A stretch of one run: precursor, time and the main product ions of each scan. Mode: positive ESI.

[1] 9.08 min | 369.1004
160.0114 100
128.0164 69
193.0703 36
174.0299 30
113.9986 30
279.1005 24
107.0104 20
99.9968 12
229.0406 10
114.9854 7
161.0121 7
325.1084 7
129.0167 6
187.0249 5
151.0537 5
237.0872 5
99.0127 5
162.0129 5
101.9953 5
175.0371 5
136.0377 5
86.9818 5

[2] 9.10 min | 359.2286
359.2286 100
160.0105 32
87.9789 14
106.0248 13
113.9972 12
128.0167 9
175.0603 7
107.0310 5
173.0412 5
279.0966 5
146.0267 5
213.0408 5
174.0304 4
185.0395 4
118.0296 4
290.0907 4
232.8637 4
191.0638 4
134.0267 4
299.1073 4
201.0407 4
308.0989 4

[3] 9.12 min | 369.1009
160.0119 100
128.0163 86
174.0282 43
193.0704 34
107.0091 27
279.1018 23
151.0533 16
113.9990 13
211.0337 12
229.0404 10
325.1075 10
161.0132 10
124.9966 10
106.0244 9
175.0365 9
136.9994 8
175.0572 8
245.1052 8
99.9963 8
101.9949 7
262.0681 7
158.0280 6

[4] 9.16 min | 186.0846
186.0849 100
140.9797 76
163.9985 34
138.9848 21
145.9862 20
158.9898 18
82.0196 17
180.9992 13
98.9603 12
116.9348 12
122.9648 12
139.9956 10
136.9975 9
118.9307 9
60.9355 9
117.9411 8
162.0061 7
118.9834 7
90.9022 7
83.0035 6
155.9484 6
94.0238 6

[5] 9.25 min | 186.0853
186.0845 100
140.9800 69
163.9995 46
82.0200 23
96.9664 18
98.9616 16
181.0020 14
122.9670 13
152.9741 12
101.9097 11
145.9855 11
104.9524 11
119.9235 10
138.9848 9
116.9338 9
60.9368 8
98.9328 8
120.9707 8
155.9490 8
162.9897 7
158.9942 7
78.9525 6

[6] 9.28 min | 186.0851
186.0853 100
140.9800 67
163.9990 46
82.0193 34
122.9667 28
116.9336 21
138.9826 17
120.9723 15
101.9099 11
180.9995 10
145.9859 9
162.9876 8
96.9656 7
155.9497 7
98.9630 7
139.9947 7
132.9627 6
98.9325 6
100.0348 6
102.9573 6
104.9521 5
136.9951 5

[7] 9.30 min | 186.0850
186.0856 100
138.9827 48
140.9800 45
163.9994 30
82.0193 24
96.9650 18
181.0023 12
116.9351 11
145.9842 10
158.9940 10
120.9703 9
136.9924 9
162.9888 8
100.0337 8
122.9659 7
139.9947 7
104.9518 6
83.0031 6
118.9860 6
152.9746 6
98.9603 5
132.9612 5

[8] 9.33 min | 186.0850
186.0851 100
140.9805 39
138.9842 32
163.9996 20
82.0199 19
181.0004 16
120.9738 12
122.9652 11
162.9887 10
100.0341 10
96.9662 9
158.9954 7
116.9327 7
102.9568 6
104.9534 5
80.9470 5
62.9331 4
60.9365 4
98.9615 4
118.9294 4
78.9512 4
138.0548 3

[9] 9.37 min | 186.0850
186.0853 100
138.9836 33
140.9796 26
82.0200 22
163.9998 22
181.0023 15
162.9882 15
120.9698 13
83.0036 8
96.9653 8
145.9849 7
60.9360 7
72.8892 7
132.9627 7
136.9998 7
94.0217 6
118.9917 6
162.0028 5
158.9911 5
144.9774 4
110.0555 4
138.0557 4

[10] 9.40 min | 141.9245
112.9900 100
111.9825 19
126.0022 17
96.9645 12
119.9857 11
90.9024 7
138.9832 7
136.9203 7
121.9819 6
60.9362 5

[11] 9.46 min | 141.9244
112.9901 100
125.9996 37
111.9816 26
72.8904 18
96.9650 17
138.9836 17
60.9359 16
131.9371 13
119.9859 10
101.9070 8
80.0025 8
116.9347 8
127.9309 6
70.9486 5
90.9068 5
78.9510 5
95.0114 5
111.8994 5
113.9276 4

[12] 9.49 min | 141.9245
112.9901 100
111.9827 18
138.9849 14
72.8896 13
96.9668 13
60.9367 11
125.9986 10
119.9837 8
90.9031 6
56.8914 6
121.9822 6
120.9708 6
113.9232 5
138.0003 5
132.9233 4
137.9400 4

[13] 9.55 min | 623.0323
623.0325 100
540.0028 97
558.0135 35
477.9840 35
475.9879 20
393.9615 20
455.9815 19
413.9680 13
541.0048 13
415.9637 12
331.9409 9
351.9483 7
289.9243 5
353.9439 5
287.9304 5
333.9353 5
457.9790 5
373.9551 4

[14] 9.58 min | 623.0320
623.0325 100
540.0029 82
477.9838 31
558.0137 27
475.9890 19
455.9803 16
393.9626 15
415.9648 12
413.9684 11
541.0059 9
331.9397 9
351.9476 6
457.9747 4
289.9265 4
478.9829 4
353.9434 4
287.9306 4

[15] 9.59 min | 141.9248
112.9913 100
111.9827 39
126.0002 29
78.9523 14
90.9042 11
96.9648 10
98.9835 8
72.8910 7
138.9835 7
60.9355 7
108.9180 7
120.9696 7
70.9465 6
118.9037 5
85.9734 5
101.9724 5
119.9140 5
102.9585 5
121.9308 4
67.8840 4

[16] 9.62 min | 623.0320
623.0319 100
540.0029 95
477.9841 36
558.0143 34
475.9885 21
393.9613 20
455.9816 20
413.9679 14
415.9647 13
541.0060 11
331.9402 10
351.9482 7
478.9819 6
289.9255 6
457.9768 5
291.9218 5
559.0171 4
287.9297 4
373.9526 4
395.9575 4
353.9440 4

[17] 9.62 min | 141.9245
112.9913 100
111.9823 30
96.9645 20
126.0010 18
108.9167 11
72.8893 7
138.9865 6
71.9568 6
90.9034 5
121.9288 5
120.9681 5
119.9854 5
114.9336 5
78.9504 5
60.9345 4

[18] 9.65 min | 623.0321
623.0321 100
540.0031 91
477.9842 36
558.0134 30
393.9611 20
475.9872 20
455.9819 17
413.9695 12
415.9636 11
331.9408 10
541.0063 10
351.9471 8
289.9263 6
457.9774 5
373.9546 4
353.9427 4
290.9098 4
349.9513 4
287.9286 4
291.9231 4
329.9446 4

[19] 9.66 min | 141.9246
112.9902 100
111.9817 40
126.0011 27
96.9659 14
138.9847 13
72.8894 10
84.9649 7
113.9253 7
90.9037 6
84.0345 5
60.9366 4
118.9033 4
78.9486 4

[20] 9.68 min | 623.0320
623.0318 100
540.0031 88
477.9835 33
558.0143 31
475.9871 20
393.9597 19
455.9803 17
413.9684 12
415.9640 12
541.0054 10
331.9400 9
351.9460 8
457.9753 7
289.9265 5
353.9417 5

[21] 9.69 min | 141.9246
112.9903 100
111.9818 32
126.0009 24
90.9049 22
96.9658 19
72.8905 18
119.9855 12
113.9229 8
120.9700 8
102.9547 7
60.9355 7
131.9379 7
84.9654 7
138.9883 7
136.9208 5
114.9254 4
98.9614 4

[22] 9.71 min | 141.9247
112.9898 100
111.9819 26
126.0019 19
60.9356 11
90.9048 11
96.9674 9
138.9860 9
108.9175 6
72.8892 5
64.9867 5
98.9849 5
101.9077 4
116.9339 4
120.9679 4
105.0031 4
70.9467 4
126.9296 4
137.9949 3

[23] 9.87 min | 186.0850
186.0852 100
138.9831 34
82.0200 20
181.0003 13
120.9701 13
162.9888 12
100.0344 9
83.0054 6
96.9656 5
102.9559 5
116.9321 5
137.0065 4
140.9778 4
138.0578 4
72.8892 3
163.9994 3
60.9357 3
95.0067 3
90.9051 3
118.9022 2
144.9759 2
84.9149 2

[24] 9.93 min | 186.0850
186.0851 100
138.9839 22
82.0198 21
180.9998 12
120.9714 10
100.0348 8
162.9882 6
116.9335 5
118.9306 3
94.0208 3
83.0036 3
102.9571 3
110.0562 3
144.9765 2
163.9986 2
100.9022 2
78.9499 2
168.0700 2
108.9194 2
96.9642 2
95.0112 2
137.0012 2

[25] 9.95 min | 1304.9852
701.9629 100
703.9628 40
702.9606 15
724.9778 13
1304.9733 12
711.9623 12
704.9669 8
726.9827 7
683.9453 7
681.9610 5
713.9591 4

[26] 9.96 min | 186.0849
186.0848 100
138.9838 23
82.0195 21
120.9702 15
180.9995 12
162.9879 12
83.0044 7
94.0217 7
116.9329 5
100.0350 5
102.9564 4
140.9832 4
110.0561 4
118.9904 4
91.0096 3
174.9532 3
96.9644 3
90.9024 2
150.9378 2
137.0078 2
163.9985 2
100.9772 2

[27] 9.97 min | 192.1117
119.0110 100
91.0105 37
105.0041 19
107.0083 11
121.9299 10
150.9345 8
131.0501 8
192.1155 7
138.0324 7
120.0164 7
90.9036 7
110.0294 6
132.9229 5
72.8901 4
147.0445 4
128.0300 4
168.9154 4
174.0928 4
117.0328 4
109.0187 4

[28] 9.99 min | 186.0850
186.0841 100
138.9835 29
82.0196 21
162.9877 8
181.0013 8
120.9709 7
102.9568 6
116.9345 5
100.0351 5
94.0244 4
138.0596 4
150.0584 4
96.9659 3
83.0061 3
118.9028 3
83.0227 2
91.0111 2
140.9814 2
181.9642 2
60.9369 2
114.9285 2
66.9931 2

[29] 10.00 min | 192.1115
119.0122 100
91.0115 62
150.9382 19
105.0034 19
95.0062 13
132.9249 11
130.9276 10
120.0146 10
138.0310 10
192.1115 10
107.0093 7
136.9160 7
121.9841 7
79.0095 6
93.0275 6
115.0174 6
110.0304 6
70.9092 6
148.9408 5
119.0452 5
120.0412 5
162.0568 5

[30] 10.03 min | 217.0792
150.9352 100
132.9220 43
168.9494 25
90.9031 16
72.8887 13
167.9428 8
209.9548 8
142.9174 8
108.9197 7
217.0797 7
133.9338 5
149.9254 5
142.0876 5
151.9368 5
173.9540 5
191.9429 4
165.0028 4
192.9504 4
106.9373 4
169.9487 4
155.0363 4
96.9656 3

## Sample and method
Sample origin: Pseudo-nitzschia multistriata
MS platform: impact HD
Preparation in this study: Cells dried and extracted with methanol; supernatants extracted by C18 solid phase extraction and eluted with methanol. UPLC Kinetex C18 column, Bruker Maxis Impact Q-TOF, ESI positive mode.
Study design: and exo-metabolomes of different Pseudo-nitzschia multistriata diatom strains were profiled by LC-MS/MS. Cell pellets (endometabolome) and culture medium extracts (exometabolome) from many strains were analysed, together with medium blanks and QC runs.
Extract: methanol; C18 solid phase extraction
Material: culture supernatant (exometabolome)
Title: Pseudo-nitzschia multistriata
Repository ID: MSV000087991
